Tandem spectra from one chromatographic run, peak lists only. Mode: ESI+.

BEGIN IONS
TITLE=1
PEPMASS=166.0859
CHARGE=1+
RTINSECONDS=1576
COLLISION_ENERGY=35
120.0927 17
121.0176 100
149.0003 3
149.9643 10
END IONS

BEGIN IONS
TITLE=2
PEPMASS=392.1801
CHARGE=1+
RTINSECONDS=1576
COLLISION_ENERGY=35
119.9767 5
120.9831 4
165.9962 53
167.0054 42
209.1076 2
227.0577 78
228.1399 100
END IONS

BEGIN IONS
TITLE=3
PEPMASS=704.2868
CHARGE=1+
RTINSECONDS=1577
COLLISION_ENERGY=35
431.3966 29
475.3493 9
520.9794 9
539.4279 100
564.5816 31
573.6548 32
614.1903 38
621.1338 28
685.6863 28
686.5905 9
694.9890 14
END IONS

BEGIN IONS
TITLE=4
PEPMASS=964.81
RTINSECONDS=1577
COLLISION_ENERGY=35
606.4023 21
632.5521 23
721.1780 91
780.7631 100
END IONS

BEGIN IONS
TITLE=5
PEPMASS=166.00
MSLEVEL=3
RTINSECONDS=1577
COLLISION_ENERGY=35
120.0616 100
149.0527 7
END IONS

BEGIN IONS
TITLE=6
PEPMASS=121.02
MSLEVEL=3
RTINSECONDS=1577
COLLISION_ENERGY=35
93.9407 100
103.0473 43
103.9913 62
END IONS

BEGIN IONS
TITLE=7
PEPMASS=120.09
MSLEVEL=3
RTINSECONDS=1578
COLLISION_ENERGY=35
103.0897 100
END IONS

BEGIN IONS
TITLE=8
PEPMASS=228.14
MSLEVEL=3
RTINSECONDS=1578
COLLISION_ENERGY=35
116.0612 10
117.0539 12
182.0274 5
210.0664 100
END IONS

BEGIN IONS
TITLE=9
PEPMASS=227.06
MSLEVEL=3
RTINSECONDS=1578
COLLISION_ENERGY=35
115.9921 17
181.0797 17
209.1145 100
END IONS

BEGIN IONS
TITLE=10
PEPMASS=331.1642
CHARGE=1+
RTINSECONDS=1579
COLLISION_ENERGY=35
120.0350 4
165.9681 100
313.0931 3
END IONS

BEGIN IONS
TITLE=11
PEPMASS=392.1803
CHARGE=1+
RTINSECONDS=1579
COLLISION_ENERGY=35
120.0131 6
121.0311 10
166.0621 51
167.1076 45
209.0803 2
210.1590 3
227.0811 77
228.0969 100
END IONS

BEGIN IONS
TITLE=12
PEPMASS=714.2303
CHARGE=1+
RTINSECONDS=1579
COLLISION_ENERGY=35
549.1498 100
585.3854 2
END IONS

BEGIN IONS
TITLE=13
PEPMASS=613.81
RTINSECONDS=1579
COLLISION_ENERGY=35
299.0245 12
339.1567 17
362.7332 10
387.2027 22
400.3763 35
410.8832 25
430.5179 12
446.2576 41
446.9880 20
448.2155 100
449.0837 70
451.3120 15
493.5765 7
520.2487 17
530.5712 28
536.1804 12
559.3419 12
570.1210 38
582.2130 19
596.2652 22
END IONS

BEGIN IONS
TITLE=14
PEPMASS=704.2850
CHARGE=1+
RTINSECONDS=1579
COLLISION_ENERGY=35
324.0157 3
422.3267 11
456.9237 4
471.4825 5
521.4323 12
538.1760 23
539.2153 100
570.3104 4
588.3862 4
614.5303 5
622.2480 25
660.4246 14
685.6163 11
686.8270 10
END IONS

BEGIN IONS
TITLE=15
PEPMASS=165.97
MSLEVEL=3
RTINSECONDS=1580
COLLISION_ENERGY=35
120.0488 100
147.8587 4
148.9999 5
END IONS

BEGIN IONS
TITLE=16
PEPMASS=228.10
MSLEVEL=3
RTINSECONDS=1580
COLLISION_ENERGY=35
116.0691 12
117.0560 9
181.1995 3
182.0286 13
210.0886 100
END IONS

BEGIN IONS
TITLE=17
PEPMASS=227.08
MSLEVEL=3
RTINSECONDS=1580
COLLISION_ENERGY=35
116.0405 20
181.0411 11
209.0804 100
END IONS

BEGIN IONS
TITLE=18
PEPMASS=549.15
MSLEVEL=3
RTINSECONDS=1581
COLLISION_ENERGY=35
175.0230 3
293.9978 24
329.4111 3
338.2233 5
339.9944 100
384.1038 32
385.3091 6
386.0944 3
531.0063 4
531.6533 3
END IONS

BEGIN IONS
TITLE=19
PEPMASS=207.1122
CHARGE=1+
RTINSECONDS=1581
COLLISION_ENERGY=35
88.9529 14
133.0851 10
145.0274 9
151.1572 100
160.0885 36
161.0411 14
189.0565 76
190.0005 11
END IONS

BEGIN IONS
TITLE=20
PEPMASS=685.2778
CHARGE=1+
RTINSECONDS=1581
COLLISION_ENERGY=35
520.3279 100
570.2709 2
END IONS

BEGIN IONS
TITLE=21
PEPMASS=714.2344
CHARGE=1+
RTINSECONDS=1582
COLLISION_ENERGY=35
244.1880 8
548.9356 100
END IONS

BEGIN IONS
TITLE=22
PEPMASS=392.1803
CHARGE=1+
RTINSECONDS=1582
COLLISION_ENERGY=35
120.0833 9
121.0797 2
165.9915 58
167.0209 45
209.0192 2
227.0723 79
228.0857 100
375.1022 3
END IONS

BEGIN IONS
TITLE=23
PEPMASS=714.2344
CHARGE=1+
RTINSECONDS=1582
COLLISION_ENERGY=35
423.2315 7
505.3093 3
535.1586 11
549.0566 50
550.1976 100
678.6826 3
END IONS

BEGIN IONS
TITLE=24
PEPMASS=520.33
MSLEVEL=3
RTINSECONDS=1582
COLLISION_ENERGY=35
337.2048 5
355.2423 100
373.1682 59
440.2039 17
457.4251 2
474.2143 85
483.8032 2
502.1456 3
503.2184 3
END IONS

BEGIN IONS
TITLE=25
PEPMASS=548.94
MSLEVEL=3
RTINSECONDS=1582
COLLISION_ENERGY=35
175.0424 9
211.0235 10
292.8378 13
294.1094 41
340.1046 100
384.1196 27
469.9579 20
END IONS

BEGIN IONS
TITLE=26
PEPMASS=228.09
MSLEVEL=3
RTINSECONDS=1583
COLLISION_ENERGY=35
115.9061 8
117.0546 16
182.0680 13
210.0815 100
210.9975 3
END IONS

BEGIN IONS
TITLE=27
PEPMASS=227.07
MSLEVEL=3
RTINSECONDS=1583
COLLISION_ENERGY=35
69.9035 3
115.9784 34
181.0920 5
209.1192 100
END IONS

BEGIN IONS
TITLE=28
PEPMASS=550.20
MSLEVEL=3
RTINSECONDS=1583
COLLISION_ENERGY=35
175.0986 16
294.1622 45
295.1551 23
340.1194 100
341.1237 80
384.0439 5
385.0218 17
490.1766 44
506.0474 9
END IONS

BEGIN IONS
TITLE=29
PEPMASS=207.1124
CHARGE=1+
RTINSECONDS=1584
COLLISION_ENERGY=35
121.9585 21
144.9520 72
150.9082 100
189.1207 10
END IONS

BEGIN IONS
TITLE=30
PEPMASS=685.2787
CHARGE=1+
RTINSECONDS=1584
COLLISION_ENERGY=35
520.2740 100
570.2719 4
END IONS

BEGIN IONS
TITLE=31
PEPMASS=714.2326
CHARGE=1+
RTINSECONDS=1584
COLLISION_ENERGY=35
342.2347 3
549.1553 100
END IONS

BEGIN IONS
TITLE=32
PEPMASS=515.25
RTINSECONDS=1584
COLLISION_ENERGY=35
302.1595 100
END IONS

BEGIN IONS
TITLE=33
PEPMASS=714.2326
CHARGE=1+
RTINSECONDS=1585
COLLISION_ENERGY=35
383.9374 12
503.4514 14
549.0479 83
550.2116 100
669.1779 21
END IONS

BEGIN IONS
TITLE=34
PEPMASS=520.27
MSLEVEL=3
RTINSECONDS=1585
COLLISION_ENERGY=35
337.0785 7
355.1898 100
373.0676 13
458.1098 4
474.2889 61
END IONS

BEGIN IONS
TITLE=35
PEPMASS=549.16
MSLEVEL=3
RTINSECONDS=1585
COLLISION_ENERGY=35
174.9666 10
294.0387 22
340.1131 100
383.7823 11
385.0376 10
386.0538 13
485.4289 5
514.7908 2
531.2339 3
END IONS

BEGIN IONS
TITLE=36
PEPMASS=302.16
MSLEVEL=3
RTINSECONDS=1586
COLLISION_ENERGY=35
126.9447 12
129.9457 5
147.8712 22
155.0282 100
172.9377 6
186.9533 4
204.9943 88
256.0995 11
273.5708 2
274.2240 2
284.1094 38
END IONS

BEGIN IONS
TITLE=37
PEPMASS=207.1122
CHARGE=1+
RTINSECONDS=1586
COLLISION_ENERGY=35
147.1638 59
148.8521 22
151.0230 57
179.0813 13
188.8552 100
190.1505 15
END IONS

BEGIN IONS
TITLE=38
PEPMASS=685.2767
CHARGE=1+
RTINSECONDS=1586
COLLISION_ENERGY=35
520.2527 100
END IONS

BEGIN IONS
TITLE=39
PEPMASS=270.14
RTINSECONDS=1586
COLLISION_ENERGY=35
109.9924 7
155.9612 100
166.0791 3
224.0993 52
252.1102 45
END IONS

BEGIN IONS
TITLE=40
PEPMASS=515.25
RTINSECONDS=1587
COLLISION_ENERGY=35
302.2379 100
498.3864 2
END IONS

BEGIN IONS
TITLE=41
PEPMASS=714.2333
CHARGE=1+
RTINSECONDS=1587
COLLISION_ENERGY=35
341.0112 3
526.3002 6
531.2747 3
549.0774 41
550.1517 100
632.1313 10
658.2905 5
672.2076 5
696.7985 3
709.7718 4
END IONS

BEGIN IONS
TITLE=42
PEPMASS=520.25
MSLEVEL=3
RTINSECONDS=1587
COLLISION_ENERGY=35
293.3792 3
355.1804 100
373.0694 33
440.3518 3
457.0101 3
459.5204 2
474.2379 65
503.5147 3
507.2664 2
END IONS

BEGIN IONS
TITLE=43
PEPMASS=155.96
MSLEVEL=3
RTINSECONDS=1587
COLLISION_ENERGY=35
109.9848 100
END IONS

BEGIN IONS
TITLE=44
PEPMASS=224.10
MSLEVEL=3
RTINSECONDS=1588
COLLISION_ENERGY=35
110.0050 100
END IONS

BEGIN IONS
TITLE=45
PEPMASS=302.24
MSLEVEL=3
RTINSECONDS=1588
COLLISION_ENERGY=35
126.9221 12
147.9943 9
154.9675 100
173.0521 7
205.0548 64
256.0508 5
273.8697 3
284.1417 41
END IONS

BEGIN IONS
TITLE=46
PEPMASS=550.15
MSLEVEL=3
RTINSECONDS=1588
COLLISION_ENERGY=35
176.3963 15
294.0074 100
340.0535 29
341.2610 69
385.3484 47
387.2527 25
487.2335 21
END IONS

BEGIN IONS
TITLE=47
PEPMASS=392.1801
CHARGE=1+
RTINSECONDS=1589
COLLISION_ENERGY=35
119.9864 6
166.0832 58
209.0904 3
227.1655 100
END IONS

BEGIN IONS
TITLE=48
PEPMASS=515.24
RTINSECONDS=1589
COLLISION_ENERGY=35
302.2340 100
END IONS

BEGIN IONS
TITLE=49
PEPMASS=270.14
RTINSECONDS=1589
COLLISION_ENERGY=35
109.9978 8
156.0713 100
166.0076 4
224.0735 48
252.1203 54
END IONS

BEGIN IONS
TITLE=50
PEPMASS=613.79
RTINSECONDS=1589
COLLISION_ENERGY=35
210.0464 80
224.8970 49
373.3773 44
447.8203 57
595.4614 100
596.2213 42
END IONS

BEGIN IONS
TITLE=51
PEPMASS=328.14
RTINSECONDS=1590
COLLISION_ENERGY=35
310.1686 100
END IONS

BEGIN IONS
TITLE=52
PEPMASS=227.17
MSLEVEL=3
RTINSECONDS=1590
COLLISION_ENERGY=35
116.0055 22
181.0538 14
209.1304 100
END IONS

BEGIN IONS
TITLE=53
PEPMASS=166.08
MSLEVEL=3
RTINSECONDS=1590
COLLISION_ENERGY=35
119.9388 100
149.0486 11
END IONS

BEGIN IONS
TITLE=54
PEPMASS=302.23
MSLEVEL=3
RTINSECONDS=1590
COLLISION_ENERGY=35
127.0337 18
130.0881 4
147.9951 12
154.9598 100
173.0990 4
205.0338 52
274.2367 3
284.2025 35
END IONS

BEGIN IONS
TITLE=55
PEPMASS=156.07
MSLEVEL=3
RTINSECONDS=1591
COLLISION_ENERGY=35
95.0471 3
109.9205 100
END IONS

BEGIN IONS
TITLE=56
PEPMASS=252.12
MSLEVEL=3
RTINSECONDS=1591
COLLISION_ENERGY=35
109.9053 2
166.0451 4
224.0929 100
END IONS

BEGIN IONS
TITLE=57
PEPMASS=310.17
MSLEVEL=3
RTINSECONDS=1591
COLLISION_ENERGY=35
120.0016 3
166.1122 12
178.1338 5
244.2054 11
264.1946 15
282.1245 21
292.1413 100
END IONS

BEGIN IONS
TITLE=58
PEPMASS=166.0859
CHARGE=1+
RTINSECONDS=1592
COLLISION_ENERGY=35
119.9900 100
148.9737 9
END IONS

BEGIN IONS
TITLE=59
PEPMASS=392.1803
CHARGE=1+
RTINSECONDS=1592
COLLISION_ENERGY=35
119.9853 8
166.1149 60
209.1765 3
227.1513 100
END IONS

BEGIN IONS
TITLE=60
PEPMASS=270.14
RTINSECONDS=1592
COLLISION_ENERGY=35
109.8819 6
155.9991 100
224.1015 51
252.1345 48
END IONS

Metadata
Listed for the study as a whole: food metagenome, blank sample
Instrument: LTQ-FT (Thermo Fisher Scientific)
This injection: food: Cheese (Parmesan); organism: food metagenome
Study: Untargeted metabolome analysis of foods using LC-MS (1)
